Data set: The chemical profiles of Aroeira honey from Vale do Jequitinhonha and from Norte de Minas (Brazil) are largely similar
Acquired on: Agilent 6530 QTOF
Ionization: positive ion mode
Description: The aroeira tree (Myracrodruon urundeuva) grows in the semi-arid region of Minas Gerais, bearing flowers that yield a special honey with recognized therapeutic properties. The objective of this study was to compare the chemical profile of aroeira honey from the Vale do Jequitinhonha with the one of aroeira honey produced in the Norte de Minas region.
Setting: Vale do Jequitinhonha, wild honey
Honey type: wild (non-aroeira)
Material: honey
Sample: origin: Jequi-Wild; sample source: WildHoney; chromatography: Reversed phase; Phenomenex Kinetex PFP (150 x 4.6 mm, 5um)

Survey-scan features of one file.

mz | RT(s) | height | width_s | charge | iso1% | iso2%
275.146 | 545 | 2.4e3 | 6 | - | - | -
449.190 | 545 | 1.5e3 | 5 | - | - | -
167.034 | 545 | 1.3e3 | 16 | - | - | -
331.128 | 545 | 1.2e3 | 7 | - | - | -
152.903 | 545 | 1.1e3 | 22 | - | - | -
216.122 | 545 | 1.0e3 | 4 | - | - | -
267.117 | 546 | 1.7e3 | 4 | - | - | -
325.118 | 546 | 1.1e3 | 4 | - | - | -
267.064 | 546 | 1.2e3 | 6 | - | - | -
129.101 | 547 | 1.3e3 | 11 | - | - | -
447.176 | 547 | 1.0e3 | 6 | - | - | -
382.146 | 547 | 1.0e3 | 10 | - | - | -
112.971 | 547 | 1.0e3 | 4 | - | - | -
219.043 | 547 | 9.7e2 | 7 | - | - | -
179.069 | 547 | 1.4e3 | 10 | - | - | -
387.161 | 547 | 1.2e3 | 7 | - | - | -
123.080 | 547 | 1.1e3 | 10 | - | - | -
127.072 | 547 | 1.1e3 | 4 | - | - | -
126.969 | 547 | 1.1e3 | 11 | - | - | -
344.135 | 548 | 2.8e3 | 4 | - | - | -
366.116 | 548 | 2.7e3 | 5 | - | - | -
347.123 | 548 | 1.9e3 | 7 | - | - | -
320.186 | 548 | 1.6e3 | 5 | - | - | -
216.980 | 548 | 1.2e3 | 9 | - | - | -
347.081 | 548 | 1.2e3 | 5 | - | - | -
357.116 | 548 | 3.2e3 | 6 | 1 | 22 | -
343.137 | 548 | 1.6e3 | 4 | - | - | -
130.030 | 548 | 1.1e3 | 3 | - | - | -
403.158 | 548 | 1.1e3 | 3 | - | - | -
345.144 | 548 | 9.7e2 | 6 | - | - | -
325.273 | 548 | 9.6e2 | 9 | - | - | -
158.154 | 549 | 1.1e3 | 19 | - | - | -
116.933 | 549 | 1.0e3 | 8 | - | - | -
133.103 | 549 | 1.3e3 | 6 | - | - | -
414.270 | 550 | 2.5e3 | 25 | - | - | -
361.140 | 550 | 1.3e3 | 8 | - | - | -
144.082 | 550 | 1.2e3 | 7 | - | - | -
151.112 | 550 | 9.9e2 | 7 | - | - | -
176.986 | 550 | 2.4e3 | 4 | - | - | -
377.143 | 550 | 1.5e3 | 5 | - | - | -
138.965 | 550 | 1.1e3 | 16 | - | - | -
121.100 | 550 | 9.7e2 | 13 | - | - | -
228.128 | 551 | 2.3e3 | 5 | - | - | -
271.082 | 551 | 1.5e3 | 4 | - | - | -
107.049 | 551 | 1.5e3 | 7 | - | - | -
249.092 | 551 | 1.5e3 | 4 | - | - | -
119.086 | 551 | 1.2e3 | 4 | - | - | -
394.299 | 551 | 1.1e3 | 6 | - | - | -
156.080 | 551 | 9.5e2 | 10 | - | - | -
209.086 | 551 | 2.5e3 | 4 | - | - | -
274.108 | 551 | 1.6e3 | 9 | - | - | -
250.073 | 551 | 1.4e3 | 3 | - | - | -
127.006 | 551 | 1.4e3 | 5 | - | - | -
387.170 | 551 | 1.4e3 | 5 | - | - | -
323.030 | 551 | 1.2e3 | 3 | - | - | -
111.082 | 551 | 1.1e3 | 9 | - | - | -
379.150 | 552 | 3.2e3 | 7 | 1 | 35 | -
247.096 | 552 | 3.1e3 | 4 | - | - | -
445.265 | 552 | 2.4e3 | 3 | - | - | -
109.101 | 552 | 2.0e3 | 8 | - | - | -
325.072 | 552 | 2.0e3 | 3 | - | - | -
239.113 | 552 | 1.9e3 | 4 | - | - | -
105.070 | 552 | 1.8e3 | 9 | - | - | -
383.297 | 552 | 1.6e3 | 3 | - | - | -
289.091 | 552 | 1.3e3 | 5 | - | - | -
110.067 | 552 | 1.1e3 | 4 | - | - | -
441.298 | 552 | 1.1e3 | 16 | - | - | -
541.221 | 552 | 9.8e2 | 3 | - | - | -
280.159 | 552 | 9.6e2 | 5 | - | - | -
373.184 | 552 | 3.0e3 | 15 | 1 | 30 | -
263.074 | 552 | 3.0e3 | 4 | - | - | -
393.298 | 552 | 3.0e3 | 11 | - | - | -
255.092 | 552 | 1.9e3 | 4 | - | - | -
329.173 | 552 | 1.8e3 | 19 | - | - | -
243.025 | 552 | 1.3e3 | 4 | - | - | -
321.029 | 552 | 1.1e3 | 3 | - | - | -
319.171 | 552 | 1.1e3 | 4 | - | - | -
279.047 | 552 | 1.1e3 | 5 | - | - | -
158.996 | 552 | 1.0e3 | 8 | - | - | -
309.133 | 553 | 2.2e3 | 6 | - | - | -
122.967 | 553 | 1.4e3 | 5 | - | - | -
143.001 | 553 | 1.3e3 | 5 | - | - | -
136.116 | 553 | 1.1e3 | 8 | - | - | -
261.041 | 553 | 1.1e3 | 8 | - | - | -
105.034 | 553 | 9.5e2 | 13 | - | - | -
297.241 | 553 | 2.2e3 | 14 | - | - | -
315.157 | 554 | 1.6e3 | 21 | - | - | -
142.087 | 554 | 1.1e3 | 9 | - | - | -
257.100 | 554 | 2.0e3 | 6 | - | - | -
322.201 | 554 | 2.0e3 | 10 | - | - | -
162.114 | 554 | 1.2e3 | 8 | - | - | -
194.118 | 554 | 1.1e3 | 14 | - | - | -
170.996 | 555 | 1.4e3 | 5 | - | - | -
943.991 | 555 | 1.1e3 | 23 | - | - | -
345.151 | 555 | 2.4e3 | 5 | - | - | -
320.153 | 555 | 1.4e3 | 3 | - | - | -
353.302 | 555 | 1.3e3 | 19 | 1 | 38 | -
201.122 | 555 | 1.2e3 | 17 | - | - | -
116.071 | 555 | 1.2e3 | 5 | - | - | -
111.044 | 555 | 1.1e3 | 19 | - | - | -
382.153 | 555 | 1.1e3 | 6 | - | - | -
129.103 | 556 | 1.3e3 | 11 | - | - | -
216.980 | 556 | 1.0e3 | 9 | - | - | -
267.114 | 556 | 2.7e3 | 4 | - | - | -
441.802 | 556 | 1.6e3 | 42 | - | - | -
207.092 | 556 | 1.4e3 | 4 | - | - | -
225.110 | 556 | 1.3e3 | 9 | - | - | -
170.062 | 556 | 1.1e3 | 7 | - | - | -
359.152 | 556 | 1.1e3 | 3 | - | - | -
142.065 | 556 | 9.6e2 | 5 | - | - | -
215.083 | 557 | 1.6e3 | 5 | - | - | -
179.071 | 557 | 1.3e3 | 7 | - | - | -
265.026 | 557 | 1.3e3 | 8 | - | - | -
110.072 | 557 | 1.2e3 | 4 | - | - | -
349.137 | 557 | 1.1e3 | 4 | - | - | -
149.060 | 557 | 2.0e3 | 6 | - | - | -
122.056 | 557 | 1.2e3 | 7 | - | - | -
153.136 | 557 | 1.0e3 | 9 | - | - | -
349.180 | 557 | 9.6e2 | 5 | - | - | -
319.173 | 558 | 2.5e3 | 6 | - | - | -
111.091 | 558 | 1.1e3 | 8 | - | - | -
473.827 | 558 | 9.7e2 | 18 | - | - | -
289.164 | 558 | 3.2e3 | 4 | - | - | -
403.160 | 558 | 1.3e3 | 4 | - | - | -
124.991 | 558 | 1.0e3 | 24 | - | - | -
289.125 | 559 | 1.1e3 | 7 | - | - | -
244.942 | 559 | 2.1e3 | 79 | - | - | -
128.144 | 559 | 1.2e3 | 5 | - | - | -
188.071 | 560 | 2.6e3 | 11 | - | - | -
376.101 | 560 | 2.4e3 | 6 | 1 | 36 | -
347.085 | 560 | 1.9e3 | 18 | - | - | -
261.130 | 560 | 1.4e3 | 9 | - | - | -
290.163 | 560 | 9.5e2 | 6 | - | - | -
307.177 | 560 | 3.6e3 | 5 | - | - | -
112.955 | 560 | 1.5e3 | 10 | - | - | -
217.098 | 561 | 3.4e3 | 4 | - | - | -
389.176 | 561 | 1.2e3 | 8 | - | - | -
169.077 | 561 | 1.1e3 | 9 | - | - | -
326.143 | 562 | 3.0e3 | 6 | - | - | -
143.073 | 562 | 1.9e3 | 4 | - | - | -
171.092 | 562 | 1.6e3 | 5 | - | - | -
130.066 | 562 | 1.6e3 | 5 | - | - | -
137.060 | 562 | 1.1e3 | 7 | - | - | -
347.123 | 562 | 3.7e3 | 6 | 1 | 25 | -
320.147 | 562 | 1.0e3 | 4 | - | - | -
286.202 | 563 | 3.1e3 | 4 | - | - | -
116.929 | 563 | 1.4e3 | 4 | - | - | -
123.082 | 563 | 1.0e3 | 4 | - | - | -
348.125 | 563 | 9.9e2 | 10 | - | - | -
179.073 | 563 | 9.9e2 | 2 | - | - | -
381.115 | 563 | 2.9e3 | 4 | - | - | -
403.157 | 563 | 1.7e3 | 4 | - | - | -
347.081 | 563 | 1.5e3 | 3 | - | - | -
263.125 | 563 | 1.2e3 | 9 | - | - | -
120.907 | 563 | 9.7e2 | 16 | - | - | -
463.171 | 564 | 1.9e3 | 27 | - | - | -
139.076 | 564 | 1.5e3 | 14 | - | - | -
327.147 | 564 | 1.2e3 | 6 | - | - | -
309.133 | 564 | 1.1e3 | 5 | - | - | -
450.238 | 564 | 1.0e3 | 4 | - | - | -
371.168 | 564 | 1.7e3 | 9 | - | - | -
282.095 | 564 | 1.3e3 | 7 | - | - | -
141.037 | 564 | 1.2e3 | 17 | - | - | -
107.050 | 564 | 1.0e3 | 6 | - | - | -
129.100 | 565 | 1.1e3 | 4 | - | - | -
282.099 | 565 | 1.1e3 | 7 | - | - | -
285.128 | 565 | 1.1e3 | 4 | - | - | -
385.147 | 565 | 1.0e3 | 4 | - | - | -
264.086 | 565 | 1.0e3 | 4 | - | - | -
137.963 | 565 | 9.9e2 | 5 | - | - | -
391.286 | 565 | 2.4e3 | 29 | - | - | -
303.138 | 565 | 1.9e3 | 10 | - | - | -
305.158 | 565 | 1.3e3 | 16 | - | - | -
388.256 | 565 | 1.3e3 | 5 | - | - | -
353.301 | 565 | 1.0e3 | 6 | - | - | -
371.227 | 566 | 3.9e3 | 4 | - | - | -
123.099 | 566 | 2.2e3 | 26 | - | - | -
365.104 | 566 | 1.2e3 | 5 | - | - | -
127.073 | 566 | 1.2e3 | 15 | - | - | -
116.931 | 566 | 1.1e3 | 23 | - | - | -
399.126 | 566 | 1.0e3 | 22 | - | - | -
343.138 | 566 | 9.9e2 | 11 | - | - | -
257.131 | 566 | 9.6e2 | 3 | - | - | -
335.101 | 566 | 1.2e3 | 18 | - | - | -
122.971 | 566 | 1.2e3 | 5 | - | - | -
393.297 | 567 | 2.4e3 | 73 | 1 | 39 | -
118.065 | 567 | 2.0e3 | 5 | - | - | -
308.131 | 567 | 1.4e3 | 7 | - | - | -
323.112 | 567 | 1.3e3 | 4 | - | - | -
129.102 | 568 | 1.2e3 | 6 | - | - | -
144.102 | 568 | 1.2e3 | 7 | - | - | -
217.106 | 568 | 1.2e3 | 13 | - | - | -
277.134 | 569 | 1.2e3 | 3 | - | - | -
353.305 | 569 | 1.1e3 | 12 | - | - | -
209.113 | 569 | 1.2e3 | 5 | - | - | -
113.060 | 569 | 1.0e3 | 10 | - | - | -
251.120 | 569 | 1.0e3 | 4 | - | - | -
347.085 | 570 | 2.2e3 | 12 | - | - | -
152.984 | 570 | 1.0e3 | 15 | - | - | -
455.151 | 570 | 1.0e3 | 3 | - | - | -
